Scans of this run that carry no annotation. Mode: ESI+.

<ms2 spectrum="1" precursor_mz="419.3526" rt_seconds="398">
<mz_array>344.175 342.163 328.147 284.158 270.141 256.122 255.216 242.108</mz_array>
<intensity_array>14 5 5 27 100 11 6 8</intensity_array>
</ms2>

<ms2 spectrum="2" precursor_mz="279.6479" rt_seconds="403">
<mz_array>240.099 216.978 198.967 190.963 184.073 172.953 162.948 154.941 136.930 124.999</mz_array>
<intensity_array>25 28 18 32 100 25 23 35 37 61</intensity_array>
</ms2>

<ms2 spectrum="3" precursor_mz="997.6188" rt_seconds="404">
<mz_array>521.344 520.338 185.072 184.073</mz_array>
<intensity_array>10 34 6 100</intensity_array>
</ms2>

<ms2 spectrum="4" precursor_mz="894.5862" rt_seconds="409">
<mz_array>503.297 502.291 485.281 484.285 362.277 361.275 330.276 287.234 216.065 104.110</mz_array>
<intensity_array>23 93 12 15 28 100 12 15 12 8</intensity_array>
</ms2>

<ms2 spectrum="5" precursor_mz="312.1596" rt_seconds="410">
<mz_array>227.071 199.074 198.064 197.058 170.069 169.065 142.074 141.069 131.048 103.053</mz_array>
<intensity_array>36 25 8 27 20 93 12 100 9 10</intensity_array>
</ms2>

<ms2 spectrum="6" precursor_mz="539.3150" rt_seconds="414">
<mz_array>502.330 484.251 483.248 473.197 337.274 337.204 240.100 184.074 146.982 104.107</mz_array>
<intensity_array>11 7 100 11 19 7 5 8 19 46</intensity_array>
</ms2>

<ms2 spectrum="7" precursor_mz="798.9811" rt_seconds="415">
<mz_array>543.326 542.323 520.336 502.328 484.249 483.249 473.198 337.274 184.073 104.107</mz_array>
<intensity_array>6 20 8 18 6 30 8 9 18 100</intensity_array>
</ms2>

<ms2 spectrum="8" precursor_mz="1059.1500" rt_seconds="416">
<mz_array>544.334 543.325 542.321 534.353 520.340 484.253 483.249 104.106</mz_array>
<intensity_array>5 20 100 4 8 8 38 40</intensity_array>
</ms2>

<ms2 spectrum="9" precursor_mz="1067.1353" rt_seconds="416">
<mz_array>545.343 544.340 543.325 542.321 522.343 521.344 520.340 483.249 184.073 104.107</mz_array>
<intensity_array>14 29 12 11 7 38 100 7 48 34</intensity_array>
</ms2>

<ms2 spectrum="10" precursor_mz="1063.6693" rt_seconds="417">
<mz_array>1063.670 545.341 544.339 543.325 542.320 521.342 520.339 483.247 184.073 104.107</mz_array>
<intensity_array>12 24 85 23 63 29 100 30 51 39</intensity_array>
</ms2>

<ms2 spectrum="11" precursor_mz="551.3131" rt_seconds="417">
<mz_array>526.334 502.328 479.190 473.199 343.192 337.204 240.100 184.073 124.999 104.107</mz_array>
<intensity_array>22 31 22 22 19 17 21 69 16 100</intensity_array>
</ms2>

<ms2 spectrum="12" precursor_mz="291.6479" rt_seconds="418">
<mz_array>216.979 198.966 184.073 180.956 172.952 162.947 136.931 125.000 112.991 104.107</mz_array>
<intensity_array>41 25 100 20 28 20 19 30 22 44</intensity_array>
</ms2>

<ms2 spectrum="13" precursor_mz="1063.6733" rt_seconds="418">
<mz_array>1063.669 546.343 545.345 544.338 542.318 521.341 520.340 483.246 184.073 104.107</mz_array>
<intensity_array>9 6 26 90 11 22 100 9 59 31</intensity_array>
</ms2>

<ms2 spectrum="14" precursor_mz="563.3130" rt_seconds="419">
<mz_array>526.330 508.252 507.248 507.193 361.273 343.192 240.103 184.074 146.981 104.107</mz_array>
<intensity_array>6 9 100 6 6 8 6 29 30 52</intensity_array>
</ms2>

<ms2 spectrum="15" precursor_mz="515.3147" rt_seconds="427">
<mz_array>460.255 459.249 314.274 313.273 257.245 240.097 184.073 146.982 104.109 86.097</mz_array>
<intensity_array>5 37 5 100 9 20 17 72 12 5</intensity_array>
</ms2>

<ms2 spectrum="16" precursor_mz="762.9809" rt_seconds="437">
<mz_array>534.283 518.323 515.316 496.340 478.328 459.248 313.277 184.074 105.110 104.107</mz_array>
<intensity_array>6 23 8 11 24 32 6 19 8 100</intensity_array>
</ms2>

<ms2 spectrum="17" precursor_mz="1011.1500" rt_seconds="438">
<mz_array>519.324 518.321 510.353 496.339 460.254 459.247 104.107</mz_array>
<intensity_array>15 100 6 5 5 36 35</intensity_array>
</ms2>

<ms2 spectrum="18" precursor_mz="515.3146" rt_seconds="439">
<mz_array>479.330 478.330 460.251 459.247 449.195 313.273 184.073 146.981 104.107</mz_array>
<intensity_array>4 14 5 100 4 31 9 17 46</intensity_array>
</ms2>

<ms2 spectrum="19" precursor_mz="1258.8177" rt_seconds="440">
<mz_array>1013.651 1011.153 1010.653 762.980 519.326 518.321 510.355 496.339 459.248 104.107</mz_array>
<intensity_array>11 17 21 11 13 57 18 18 13 100</intensity_array>
</ms2>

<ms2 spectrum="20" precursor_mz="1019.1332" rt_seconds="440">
<mz_array>991.668 673.241 520.332 519.325 518.323 497.343 496.339 478.326 184.073 104.107</mz_array>
<intensity_array>6 9 7 10 10 26 100 8 35 26</intensity_array>
</ms2>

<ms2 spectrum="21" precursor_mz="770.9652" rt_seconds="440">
<mz_array>673.237 552.260 497.343 496.339 478.329 408.999 378.988 185.077 184.073 104.107</mz_array>
<intensity_array>9 5 17 80 17 6 18 7 100 42</intensity_array>
</ms2>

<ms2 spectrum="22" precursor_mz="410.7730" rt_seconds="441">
<mz_array>331.215 313.205 296.056 267.162 240.098 228.981 184.073 181.027 125.002 104.106</mz_array>
<intensity_array>18 17 12 29 18 15 100 13 17 14</intensity_array>
</ms2>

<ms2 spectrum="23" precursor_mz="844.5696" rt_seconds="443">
<mz_array>520.329 519.323 518.321 460.253 459.247 104.107</mz_array>
<intensity_array>4 26 100 13 82 36</intensity_array>
</ms2>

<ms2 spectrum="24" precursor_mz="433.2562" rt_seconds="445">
<mz_array>433.256 373.236 216.980 184.074 162.943 158.080 151.113 136.932 116.031 105.068</mz_array>
<intensity_array>100 11 8 16 8 9 9 8 11 8</intensity_array>
</ms2>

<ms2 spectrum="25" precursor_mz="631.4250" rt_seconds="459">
<mz_array>354.208 353.200 336.193 335.189 333.236 318.182 317.179</mz_array>
<intensity_array>7 48 18 100 4 5 29</intensity_array>
</ms2>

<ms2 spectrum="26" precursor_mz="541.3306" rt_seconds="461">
<mz_array>504.346 486.266 485.263 475.215 339.289 240.102 216.979 184.072 146.981 104.107</mz_array>
<intensity_array>11 6 100 7 24 4 5 7 22 46</intensity_array>
</ms2>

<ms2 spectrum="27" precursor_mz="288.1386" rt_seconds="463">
<mz_array>274.011 272.994 256.003 240.100 237.992 231.929 214.937 196.930 184.071 125.000</mz_array>
<intensity_array>33 30 77 24 35 32 100 57 97 54</intensity_array>
</ms2>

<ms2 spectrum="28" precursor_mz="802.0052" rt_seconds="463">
<mz_array>545.337 544.338 522.354 504.341 485.261 445.270 339.287 184.074 105.112 104.106</mz_array>
<intensity_array>19 37 20 37 39 15 12 29 16 100</intensity_array>
</ms2>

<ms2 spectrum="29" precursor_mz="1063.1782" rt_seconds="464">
<mz_array>545.339 544.338 536.366 522.354 486.264 485.264 184.075 105.110 104.108</mz_array>
<intensity_array>22 100 4 16 9 46 7 7 59</intensity_array>
</ms2>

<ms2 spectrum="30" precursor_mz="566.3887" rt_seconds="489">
<mz_array>427.355 426.353 205.123 191.107 177.093 166.093 165.091 151.076</mz_array>
<intensity_array>12 5 11 4 4 11 100 5</intensity_array>
</ms2>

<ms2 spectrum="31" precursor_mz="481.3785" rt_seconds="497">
<mz_array>204.119 203.117 174.094 165.091 145.085 144.080</mz_array>
<intensity_array>4 21 8 15 8 100</intensity_array>
</ms2>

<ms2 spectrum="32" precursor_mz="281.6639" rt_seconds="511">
<mz_array>190.961 151.030 150.025 149.022 125.003 121.029 112.992 98.983</mz_array>
<intensity_array>5 8 24 100 9 12 6 4</intensity_array>
</ms2>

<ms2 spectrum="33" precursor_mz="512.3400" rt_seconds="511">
<mz_array>495.338 494.323 341.278 323.274 236.084 227.179 177.124 154.050 136.040 135.115</mz_array>
<intensity_array>41 100 50 58 36 29 38 50 73 42</intensity_array>
</ms2>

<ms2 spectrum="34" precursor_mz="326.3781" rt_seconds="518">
<mz_array>326.376 186.218 184.203 145.072 84.964</mz_array>
<intensity_array>100 32 4 4 4</intensity_array>
</ms2>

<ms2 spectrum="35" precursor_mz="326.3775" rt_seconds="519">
<mz_array>326.375 187.225 186.219 184.204</mz_array>
<intensity_array>100 3 45 6</intensity_array>
</ms2>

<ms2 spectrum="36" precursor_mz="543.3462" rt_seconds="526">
<mz_array>506.358 506.286 488.279 487.278 477.229 341.301 184.072 180.957 146.982 104.107</mz_array>
<intensity_array>12 6 6 100 7 32 12 5 20 58</intensity_array>
</ms2>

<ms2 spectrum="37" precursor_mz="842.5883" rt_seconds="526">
<mz_array>548.347 547.355 546.351 524.375 489.274 488.278 487.278 341.308 184.075 104.106</mz_array>
<intensity_array>8 35 97 5 5 19 100 5 4 32</intensity_array>
</ms2>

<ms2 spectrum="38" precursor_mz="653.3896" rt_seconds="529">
<mz_array>653.383 596.382 595.376 527.246 355.170 352.268 351.249 341.154 323.147 292.237</mz_array>
<intensity_array>100 1 5 1 1 2 4 1 1 1</intensity_array>
</ms2>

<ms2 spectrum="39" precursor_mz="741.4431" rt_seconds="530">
<mz_array>741.437 454.284 413.213 403.164 395.223 391.245 375.255 367.224 365.181 359.291</mz_array>
<intensity_array>100 4 5 4 4 7 8 5 5 4</intensity_array>
</ms2>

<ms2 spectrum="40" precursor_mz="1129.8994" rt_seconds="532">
<mz_array>360.297 359.293 341.282 323.273</mz_array>
<intensity_array>23 100 14 5</intensity_array>
</ms2>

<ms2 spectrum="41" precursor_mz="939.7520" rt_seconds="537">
<mz_array>641.493 640.489 639.485 375.241 358.234 357.230 339.220</mz_array>
<intensity_array>8 36 100 9 9 50 20</intensity_array>
</ms2>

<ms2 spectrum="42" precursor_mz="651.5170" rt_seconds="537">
<mz_array>352.253 351.249 337.270 336.175 323.256</mz_array>
<intensity_array>21 100 15 7 11</intensity_array>
</ms2>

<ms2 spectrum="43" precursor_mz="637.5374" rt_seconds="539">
<mz_array>375.238 358.233 357.230 340.222 339.219 338.274 337.271 324.259 323.254 321.212</mz_array>
<intensity_array>6 7 50 6 52 22 100 8 48 6</intensity_array>
</ms2>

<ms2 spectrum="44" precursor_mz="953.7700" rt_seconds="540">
<mz_array>654.505 653.503 640.488 639.486 375.242 358.233 357.230 339.219 337.178 336.174</mz_array>
<intensity_array>37 79 37 98 19 16 100 34 9 21</intensity_array>
</ms2>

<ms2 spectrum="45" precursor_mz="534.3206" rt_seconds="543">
<mz_array>534.318 532.272 516.309 378.096 376.076 375.273 374.269 219.173 184.073 95.086</mz_array>
<intensity_array>100 5 7 4 4 8 13 8 7 5</intensity_array>
</ms2>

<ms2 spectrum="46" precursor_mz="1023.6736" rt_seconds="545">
<mz_array>513.342 512.335 512.261 496.326 495.326 494.323 341.284 323.272 304.155 104.107</mz_array>
<intensity_array>13 72 4 6 37 100 29 11 5 6</intensity_array>
</ms2>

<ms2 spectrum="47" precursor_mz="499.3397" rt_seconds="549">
<mz_array>499.337 482.338 481.326 480.317 351.220 336.258 335.254 317.243 184.074 123.041</mz_array>
<intensity_array>100 10 30 5 4 7 28 5 11 4</intensity_array>
</ms2>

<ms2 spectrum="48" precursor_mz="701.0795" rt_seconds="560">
<mz_array>364.291 363.286 360.780 360.278 199.135 190.129</mz_array>
<intensity_array>12 100 9 22 4 9</intensity_array>
</ms2>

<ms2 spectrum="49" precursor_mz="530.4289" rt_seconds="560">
<mz_array>379.253 360.780 360.279 323.225 321.211 199.135 190.130 181.123 169.125 98.976</mz_array>
<intensity_array>10 23 48 9 48 41 100 22 8 14</intensity_array>
</ms2>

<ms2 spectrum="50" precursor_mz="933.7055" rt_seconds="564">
<mz_array>637.460 636.459 635.455 373.226 356.218 355.216 337.206</mz_array>
<intensity_array>8 35 100 7 6 31 9</intensity_array>
</ms2>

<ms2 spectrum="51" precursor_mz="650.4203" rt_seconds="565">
<mz_array>384.158 373.190 372.192 371.188 370.192 353.175 352.173 350.155 334.160 215.057</mz_array>
<intensity_array>13 37 19 100 19 23 12 25 13 13</intensity_array>
</ms2>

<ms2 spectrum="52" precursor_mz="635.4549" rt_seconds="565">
<mz_array>635.452 374.228 373.224 356.219 355.215 338.208 337.204 322.242 321.239 184.073</mz_array>
<intensity_array>16 4 21 22 100 5 29 8 42 5</intensity_array>
</ms2>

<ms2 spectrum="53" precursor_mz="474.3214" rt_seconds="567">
<mz_array>197.066 196.060 179.054 178.050 160.039 153.041 134.060 132.046</mz_array>
<intensity_array>10 100 6 69 26 7 9 4</intensity_array>
</ms2>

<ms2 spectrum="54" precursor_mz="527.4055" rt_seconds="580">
<mz_array>378.242 377.237 358.768 358.263 335.224 198.128 190.125 189.122 184.073 98.975</mz_array>
<intensity_array>11 39 17 37 6 53 8 100 5 27</intensity_array>
</ms2>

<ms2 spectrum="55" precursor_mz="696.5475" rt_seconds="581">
<mz_array>377.236 362.274 361.271 359.265 358.765 358.263 198.128 189.122</mz_array>
<intensity_array>10 8 100 11 41 92 23 27</intensity_array>
</ms2>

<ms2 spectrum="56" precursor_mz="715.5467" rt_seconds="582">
<mz_array>378.270 377.266 362.274 361.271</mz_array>
<intensity_array>22 100 15 64</intensity_array>
</ms2>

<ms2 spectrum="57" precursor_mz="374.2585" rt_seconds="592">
<mz_array>338.206 337.204 320.199 319.195 167.023 149.011 131.001 112.990 109.099 95.088</mz_array>
<intensity_array>21 100 8 54 7 15 26 7 6 9</intensity_array>
</ms2>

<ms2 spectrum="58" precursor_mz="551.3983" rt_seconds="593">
<mz_array>374.257 338.206 337.273 337.205 319.194 263.236 243.145 197.118 149.012 131.001</mz_array>
<intensity_array>18 16 13 100 42 16 8 20 24 19</intensity_array>
</ms2>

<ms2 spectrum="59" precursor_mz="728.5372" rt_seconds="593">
<mz_array>393.232 378.270 377.265 375.259 374.759 374.258 337.205 319.193 263.236 197.120</mz_array>
<intensity_array>6 8 100 7 21 43 22 9 6 12</intensity_array>
</ms2>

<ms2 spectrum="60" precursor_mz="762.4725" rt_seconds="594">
<mz_array>411.199 409.200 337.275 336.171 335.167 334.160 184.073</mz_array>
<intensity_array>8 15 9 19 100 13 7</intensity_array>
</ms2>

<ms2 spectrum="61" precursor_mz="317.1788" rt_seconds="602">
<mz_array>317.179 267.123 245.102 189.042 171.029 147.112 146.996 119.017 109.101 95.082</mz_array>
<intensity_array>100 6 7 9 14 8 9 7 8 18</intensity_array>
</ms2>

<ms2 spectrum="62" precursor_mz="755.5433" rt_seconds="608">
<mz_array>404.288 403.281 376.251 375.250</mz_array>
<intensity_array>10 34 26 100</intensity_array>
</ms2>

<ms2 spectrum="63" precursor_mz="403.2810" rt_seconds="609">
<mz_array>403.284 247.929 191.106 177.085 152.079 151.076 148.961 135.970 117.961 115.964</mz_array>
<intensity_array>50 16 24 12 13 100 13 11 11 27</intensity_array>
</ms2>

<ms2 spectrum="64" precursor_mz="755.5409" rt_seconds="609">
<mz_array>404.284 403.282 376.254 375.250</mz_array>
<intensity_array>7 38 20 100</intensity_array>
</ms2>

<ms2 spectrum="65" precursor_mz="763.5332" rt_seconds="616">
<mz_array>395.267 394.264 393.261 184.072</mz_array>
<intensity_array>5 14 100 17</intensity_array>
</ms2>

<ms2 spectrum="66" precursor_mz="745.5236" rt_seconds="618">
<mz_array>403.282 394.266 393.260 376.255 375.250</mz_array>
<intensity_array>6 8 30 22 100</intensity_array>
</ms2>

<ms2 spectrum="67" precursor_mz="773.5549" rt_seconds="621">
<mz_array>404.285 403.283 402.269 401.264 394.265 393.261</mz_array>
<intensity_array>12 46 5 25 18 100</intensity_array>
</ms2>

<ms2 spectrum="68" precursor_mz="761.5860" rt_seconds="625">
<mz_array>721.918 406.299 405.296 403.281 393.262 380.283 379.279 375.247 185.078 184.073</mz_array>
<intensity_array>14 33 78 22 14 35 100 20 8 39</intensity_array>
</ms2>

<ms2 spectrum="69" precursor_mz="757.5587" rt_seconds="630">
<mz_array>402.269 401.266 380.285 379.281</mz_array>
<intensity_array>25 100 6 22</intensity_array>
</ms2>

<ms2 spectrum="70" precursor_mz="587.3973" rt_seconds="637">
<mz_array>558.019 417.234 399.221 398.258 376.222 375.221 357.208 218.125 209.119 113.059</mz_array>
<intensity_array>18 23 27 28 20 57 37 42 100 18</intensity_array>
</ms2>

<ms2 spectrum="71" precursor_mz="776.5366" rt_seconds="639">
<mz_array>402.269 401.266 398.760 398.258 218.125 209.120</mz_array>
<intensity_array>11 100 7 14 4 7</intensity_array>
</ms2>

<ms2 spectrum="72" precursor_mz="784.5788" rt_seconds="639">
<mz_array>406.301 405.297 403.272 402.269 401.265</mz_array>
<intensity_array>6 18 28 62 100</intensity_array>
</ms2>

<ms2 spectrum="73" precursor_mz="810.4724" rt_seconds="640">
<mz_array>606.408 434.207 433.204 374.188 373.181 372.177 362.152 349.185 331.171 301.253</mz_array>
<intensity_array>21 22 34 30 100 24 22 19 21 24</intensity_array>
</ms2>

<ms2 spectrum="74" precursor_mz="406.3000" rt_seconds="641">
<mz_array>406.298 187.021 183.036 181.016 176.998 174.968 173.032 156.995 114.946 95.089</mz_array>
<intensity_array>100 47 34 35 27 29 29 31 43 35</intensity_array>
</ms2>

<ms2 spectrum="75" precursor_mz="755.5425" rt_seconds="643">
<mz_array>402.269 401.265 378.271 377.266</mz_array>
<intensity_array>27 100 8 26</intensity_array>
</ms2>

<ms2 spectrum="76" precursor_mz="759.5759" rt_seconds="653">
<mz_array>406.300 405.297 379.280 378.269 377.266</mz_array>
<intensity_array>20 100 12 8 39</intensity_array>
</ms2>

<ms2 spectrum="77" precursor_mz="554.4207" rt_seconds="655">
<mz_array>395.248 376.275 340.223 339.219 321.210 244.151 223.051 191.026 149.013 131.001</mz_array>
<intensity_array>15 21 16 100 27 16 24 12 13 14</intensity_array>
</ms2>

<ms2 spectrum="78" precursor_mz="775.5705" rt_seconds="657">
<mz_array>420.279 419.275 419.213 380.277 379.283 377.267</mz_array>
<intensity_array>30 100 4 5 27 5</intensity_array>
</ms2>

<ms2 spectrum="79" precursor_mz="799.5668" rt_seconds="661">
<mz_array>421.280 420.279 419.277 404.288 403.282</mz_array>
<intensity_array>4 23 100 9 36</intensity_array>
</ms2>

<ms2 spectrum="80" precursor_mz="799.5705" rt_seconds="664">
<mz_array>421.283 420.280 419.277 404.286 403.281</mz_array>
<intensity_array>5 26 100 9 38</intensity_array>
</ms2>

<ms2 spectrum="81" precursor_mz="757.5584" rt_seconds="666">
<mz_array>404.285 403.282 378.268 377.265</mz_array>
<intensity_array>25 100 11 46</intensity_array>
</ms2>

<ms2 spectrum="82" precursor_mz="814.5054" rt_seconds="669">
<mz_array>436.221 435.219 417.208 376.202 375.198 374.191 364.171 351.197 333.184 332.179</mz_array>
<intensity_array>11 29 34 27 100 45 11 11 13 37</intensity_array>
</ms2>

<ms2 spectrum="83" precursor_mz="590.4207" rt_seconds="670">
<mz_array>419.248 401.235 400.775 400.271 377.237 360.228 359.226 321.278 219.133 210.127</mz_array>
<intensity_array>18 36 18 26 42 19 100 27 23 80</intensity_array>
</ms2>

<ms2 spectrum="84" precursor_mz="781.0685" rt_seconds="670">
<mz_array>404.285 403.281 400.775 400.274 210.127</mz_array>
<intensity_array>14 100 12 24 8</intensity_array>
</ms2>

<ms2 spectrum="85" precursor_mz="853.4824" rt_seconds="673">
<mz_array>439.214 438.222 437.220 403.280 377.198 374.198 349.201 339.110 303.270 283.048</mz_array>
<intensity_array>34 25 100 16 9 18 17 7 8 12</intensity_array>
</ms2>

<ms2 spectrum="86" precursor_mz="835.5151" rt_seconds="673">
<mz_array>456.227 420.251 419.246 402.238 401.237 377.239 360.231 359.227 321.282 277.252</mz_array>
<intensity_array>13 22 70 16 84 35 13 100 17 27</intensity_array>
</ms2>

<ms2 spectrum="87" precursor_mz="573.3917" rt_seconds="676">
<mz_array>309.175 295.263 278.254 277.253 209.081 197.049 183.032 181.053 173.012 113.059</mz_array>
<intensity_array>13 31 24 100 15 18 16 12 11 31</intensity_array>
</ms2>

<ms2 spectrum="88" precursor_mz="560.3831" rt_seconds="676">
<mz_array>413.201 295.261 278.255 277.252 209.084 197.048 183.033 173.011 113.058 95.049</mz_array>
<intensity_array>7 21 16 100 13 20 15 15 23 10</intensity_array>
</ms2>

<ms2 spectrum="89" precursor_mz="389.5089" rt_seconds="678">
<mz_array>374.268 351.215 192.068 164.031 154.045 153.015 136.039 110.060 108.044 95.047</mz_array>
<intensity_array>10 6 6 8 6 6 100 12 10 6</intensity_array>
</ms2>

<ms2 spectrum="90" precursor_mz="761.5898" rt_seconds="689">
<mz_array>404.284 403.281 400.253 399.252 382.302 381.297 184.073</mz_array>
<intensity_array>29 100 9 9 10 31 10</intensity_array>
</ms2>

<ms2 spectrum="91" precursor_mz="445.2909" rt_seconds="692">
<mz_array>445.291 385.274 342.159 331.216 313.209 295.200 209.078 173.131 149.095 125.018</mz_array>
<intensity_array>100 27 9 17 31 13 9 7 18 11</intensity_array>
</ms2>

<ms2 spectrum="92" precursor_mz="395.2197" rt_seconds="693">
<mz_array>313.166 199.027 189.006 185.009 177.005 176.986 174.989 173.011 148.963 116.983</mz_array>
<intensity_array>32 34 96 41 35 39 100 43 36 43</intensity_array>
</ms2>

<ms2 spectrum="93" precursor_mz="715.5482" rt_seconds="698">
<mz_array>404.285 403.281 336.259 335.255 335.195 125.021</mz_array>
<intensity_array>19 78 16 100 4 4</intensity_array>
</ms2>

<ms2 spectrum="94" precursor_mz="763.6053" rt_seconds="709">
<mz_array>408.316 407.312 380.284 379.281</mz_array>
<intensity_array>10 40 22 100</intensity_array>
</ms2>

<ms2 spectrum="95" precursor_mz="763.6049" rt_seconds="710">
<mz_array>408.315 407.313 380.285 379.282</mz_array>
<intensity_array>12 47 26 100</intensity_array>
</ms2>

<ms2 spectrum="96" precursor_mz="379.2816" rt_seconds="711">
<mz_array>379.281 203.020 199.024 189.008 185.010 181.053 174.991 170.994 157.015 130.999</mz_array>
<intensity_array>100 41 31 68 64 26 66 36 32 47</intensity_array>
</ms2>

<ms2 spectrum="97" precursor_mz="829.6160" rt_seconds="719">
<mz_array>449.313 448.311 447.307 443.275 405.296 250.179</mz_array>
<intensity_array>5 33 100 6 27 4</intensity_array>
</ms2>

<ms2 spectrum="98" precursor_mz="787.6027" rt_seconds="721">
<mz_array>447.314 407.302 406.302 405.297 403.286 250.176 236.165 206.153 184.073</mz_array>
<intensity_array>5 6 28 100 4 15 4 6 46</intensity_array>
</ms2>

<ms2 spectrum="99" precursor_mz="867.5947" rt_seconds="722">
<mz_array>486.367 485.358 448.309 447.308 444.284 443.276</mz_array>
<intensity_array>7 21 8 100 6 19</intensity_array>
</ms2>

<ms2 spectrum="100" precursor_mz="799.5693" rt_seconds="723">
<mz_array>448.313 447.308 387.295 376.254 375.250</mz_array>
<intensity_array>18 100 4 5 12</intensity_array>
</ms2>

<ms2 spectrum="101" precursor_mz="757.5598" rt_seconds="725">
<mz_array>406.301 405.295 405.245 381.286 377.303 376.254 375.249 294.095 193.090 184.073</mz_array>
<intensity_array>25 100 8 7 7 17 95 7 7 61</intensity_array>
</ms2>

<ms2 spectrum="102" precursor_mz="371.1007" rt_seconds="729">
<mz_array>299.064 287.011 286.010 285.009 283.028 281.050 268.981 268.000 267.002 225.043</mz_array>
<intensity_array>22 7 18 100 21 12 19 9 26 10</intensity_array>
</ms2>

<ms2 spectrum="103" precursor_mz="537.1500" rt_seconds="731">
<mz_array>356.070 355.070 300.062 299.062 286.009 285.010 281.051 267.000 225.044 223.062</mz_array>
<intensity_array>29 93 20 65 16 100 14 20 58 56</intensity_array>
</ms2>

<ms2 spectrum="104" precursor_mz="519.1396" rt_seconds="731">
<mz_array>344.976 301.059 300.064 299.062 283.037 281.049 239.095 168.055 167.055 149.047</mz_array>
<intensity_array>33 15 27 100 25 24 15 13 25 21</intensity_array>
</ms2>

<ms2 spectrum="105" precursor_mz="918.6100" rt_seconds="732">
<mz_array>526.315 509.302 508.307 492.302 491.299 490.296 357.283 338.255 337.253 227.143</mz_array>
<intensity_array>6 5 18 6 33 100 5 5 25 6</intensity_array>
</ms2>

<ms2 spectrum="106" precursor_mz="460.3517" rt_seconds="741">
<mz_array>414.352 205.122 177.088 173.094 166.100 165.091 164.079 162.056 149.093 135.079</mz_array>
<intensity_array>11 11 6 4 9 100 9 4 7 4</intensity_array>
</ms2>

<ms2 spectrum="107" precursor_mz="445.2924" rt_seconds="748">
<mz_array>445.295 385.269 385.228 303.269 205.002 165.090 149.136 107.087</mz_array>
<intensity_array>100 15 5 7 4 9 5 7</intensity_array>
</ms2>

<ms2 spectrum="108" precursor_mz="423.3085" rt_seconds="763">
<mz_array>423.307 421.317 420.307 403.305 402.301 155.056 137.045 136.039 110.060 108.044</mz_array>
<intensity_array>27 19 13 7 5 7 12 100 6 18</intensity_array>
</ms2>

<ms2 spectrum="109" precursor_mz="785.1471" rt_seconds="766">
<mz_array>785.147 185.079 184.073</mz_array>
<intensity_array>22 6 100</intensity_array>
</ms2>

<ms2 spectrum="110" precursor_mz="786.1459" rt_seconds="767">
<mz_array>786.143 184.073</mz_array>
<intensity_array>12 100</intensity_array>
</ms2>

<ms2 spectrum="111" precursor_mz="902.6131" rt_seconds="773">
<mz_array>557.966 494.337 493.318 492.308 396.222 357.275 340.269 339.280 321.254 201.164</mz_array>
<intensity_array>6 7 27 100 5 16 7 11 6 7</intensity_array>
</ms2>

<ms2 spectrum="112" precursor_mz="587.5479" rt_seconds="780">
<mz_array>587.544 558.017 455.987 393.977 267.939 227.088 211.093 197.080 179.098 159.110</mz_array>
<intensity_array>100 63 7 6 6 6 11 9 7 8</intensity_array>
</ms2>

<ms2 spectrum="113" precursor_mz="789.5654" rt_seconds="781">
<mz_array>789.570 787.548 185.073 184.073</mz_array>
<intensity_array>32 4 8 100</intensity_array>
</ms2>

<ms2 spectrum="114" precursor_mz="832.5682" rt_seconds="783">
<mz_array>672.496 654.467 434.263 422.326 404.308 360.231 314.276 313.273 280.264 262.253</mz_array>
<intensity_array>15 6 6 19 7 12 15 100 11 16</intensity_array>
</ms2>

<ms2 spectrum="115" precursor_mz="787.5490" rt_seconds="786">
<mz_array>787.548 185.078 184.073</mz_array>
<intensity_array>30 5 100</intensity_array>
</ms2>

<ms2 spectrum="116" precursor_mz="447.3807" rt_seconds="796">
<mz_array>429.366 428.362 205.120 166.095 165.091 164.085 137.096</mz_array>
<intensity_array>5 11 7 13 100 13 8</intensity_array>
</ms2>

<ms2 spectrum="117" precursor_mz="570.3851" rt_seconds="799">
<mz_array>570.381 515.328 514.319 503.325 502.320 302.067 250.112 196.065 194.049 182.049</mz_array>
<intensity_array>25 15 23 14 18 13 40 32 31 100</intensity_array>
</ms2>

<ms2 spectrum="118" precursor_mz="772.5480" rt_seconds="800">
<mz_array>685.972 363.310 362.305 313.279 304.261 184.073</mz_array>
<intensity_array>6 23 100 19 4 18</intensity_array>
</ms2>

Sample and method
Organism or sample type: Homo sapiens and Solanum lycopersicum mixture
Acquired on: maXis
Sample: extract: 70/30 methanol/water, SPE Oasis HLB; material: mixture of human serum (NIST SRM 1950), human fecal extracts and tomato seedling extract; serum percent: 75
Data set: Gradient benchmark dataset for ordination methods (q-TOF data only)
